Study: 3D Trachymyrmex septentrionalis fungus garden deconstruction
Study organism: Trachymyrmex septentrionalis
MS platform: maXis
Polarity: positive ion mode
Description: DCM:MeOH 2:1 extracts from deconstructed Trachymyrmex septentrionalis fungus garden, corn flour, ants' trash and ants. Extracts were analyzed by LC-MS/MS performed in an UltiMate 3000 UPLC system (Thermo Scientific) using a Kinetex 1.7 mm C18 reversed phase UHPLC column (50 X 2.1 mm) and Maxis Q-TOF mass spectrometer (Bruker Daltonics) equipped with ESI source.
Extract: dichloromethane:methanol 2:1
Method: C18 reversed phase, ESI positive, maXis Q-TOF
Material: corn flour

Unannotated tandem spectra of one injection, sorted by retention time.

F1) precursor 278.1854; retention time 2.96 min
95.0887 | 88; 110.0757 | 45; 115.0402 | 144; 123.1186 | 361; 124.1247 | 51; 140.1458 | 189; 145.0510 | 459; 159.0648 | 92; 161.0736 | 46; 171.1299 | 106; 191.0837 | 44; 202.1068 | 999; 203.1104 | 198; 216.1232 | 336; 217.1283 | 48; 228.1244 | 105; 242.1400 | 51; 258.1703 | 298

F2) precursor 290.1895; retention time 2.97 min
102.0947 | 135; 123.1185 | 181; 124.1227 | 79; 145.0507 | 387; 146.0538 | 65; 162.0791 | 45; 183.1116 | 44; 184.0963 | 51; 184.1349 | 58; 184.1664 | 65; 202.1078 | 999; 203.1135 | 137; 204.1032 | 58; 227.1448 | 42; 228.1233 | 70; 245.1494 | 92; 284.1911 | 46

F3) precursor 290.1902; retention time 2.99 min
101.0230 | 44; 102.0935 | 261; 123.1181 | 231; 143.0918 | 52; 145.0495 | 271; 202.1074 | 999; 203.1102 | 127; 204.1136 | 48; 284.1903 | 56

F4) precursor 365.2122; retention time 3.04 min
102.0930 | 190; 123.1195 | 128; 128.0980 | 61; 140.1437 | 76; 145.0508 | 402; 162.0780 | 49; 193.1404 | 117; 201.1424 | 52; 202.0813 | 126; 202.1069 | 999; 203.1086 | 106; 302.1938 | 81; 306.1248 | 56; 337.2072 | 63; 345.2307 | 66; 346.1458 | 469; 355.2155 | 75; 357.2294 | 55

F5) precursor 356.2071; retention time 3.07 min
102.0924 | 121; 145.0502 | 419; 171.0821 | 66; 184.1325 | 119; 202.1083 | 867; 203.1057 | 69; 206.0819 | 80; 207.0271 | 88; 214.1247 | 70; 228.1177 | 179; 289.1010 | 66; 310.0150 | 71; 315.1645 | 82; 324.2305 | 76; 325.2191 | 91; 331.2074 | 67; 346.1509 | 999; 356.2033 | 131

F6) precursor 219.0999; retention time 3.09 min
119.0510 | 401; 147.0453 | 999; 148.0493 | 95; 204.1015 | 111

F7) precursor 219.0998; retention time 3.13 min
119.0505 | 312; 147.0446 | 999; 148.0483 | 172; 204.1035 | 99

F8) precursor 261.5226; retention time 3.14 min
101.0269 | 69; 102.0939 | 358; 116.1106 | 345; 120.0605 | 85; 123.1160 | 235; 124.1210 | 73; 142.1244 | 83; 145.0488 | 175; 146.0577 | 62; 165.0811 | 75; 174.0682 | 65; 184.1717 | 68; 198.1384 | 58; 198.1932 | 65; 202.1059 | 999; 203.1120 | 86; 227.1385 | 75; 228.1253 | 111

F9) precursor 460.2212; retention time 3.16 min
101.0223 | 71; 102.0731 | 123; 102.0947 | 425; 123.1147 | 244; 128.0995 | 73; 145.0452 | 68; 146.1136 | 79; 159.0646 | 203; 206.1037 | 89; 216.1304 | 83; 221.1262 | 68; 246.1335 | 164; 257.0764 | 59; 260.1474 | 297; 261.1589 | 91; 286.1671 | 74; 337.2045 | 74; 460.2167 | 999

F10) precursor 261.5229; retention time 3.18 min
95.0931 | 98; 96.0919 | 75; 102.0927 | 251; 116.1091 | 574; 123.1189 | 519; 124.1204 | 273; 143.0831 | 77; 145.0493 | 499; 162.0754 | 120; 198.1858 | 83; 199.1631 | 82; 200.1434 | 141; 202.0782 | 82; 202.1089 | 999; 203.1118 | 200; 228.1272 | 101; 245.1508 | 119; 254.9589 | 79

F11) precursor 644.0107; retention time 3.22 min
102.9768 | 58; 168.0038 | 90; 204.9745 | 62; 288.9583 | 55; 374.9887 | 67; 393.9644 | 59; 517.9964 | 88; 542.0011 | 161; 562.0131 | 61; 582.0172 | 167; 597.9470 | 55; 602.0242 | 999; 603.0287 | 199; 617.9745 | 146; 622.0385 | 84; 637.9781 | 165; 639.9814 | 74; 644.0103 | 730

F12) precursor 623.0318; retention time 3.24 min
289.9440 | 65; 331.9541 | 121; 351.9597 | 88; 353.9564 | 46; 373.9638 | 49; 393.9711 | 200; 395.9639 | 52; 413.9769 | 128; 415.9716 | 127; 455.9875 | 223; 457.9834 | 65; 475.9950 | 228; 477.9894 | 397; 540.0065 | 999; 541.0094 | 118; 558.0179 | 327; 559.0200 | 47; 623.0327 | 917
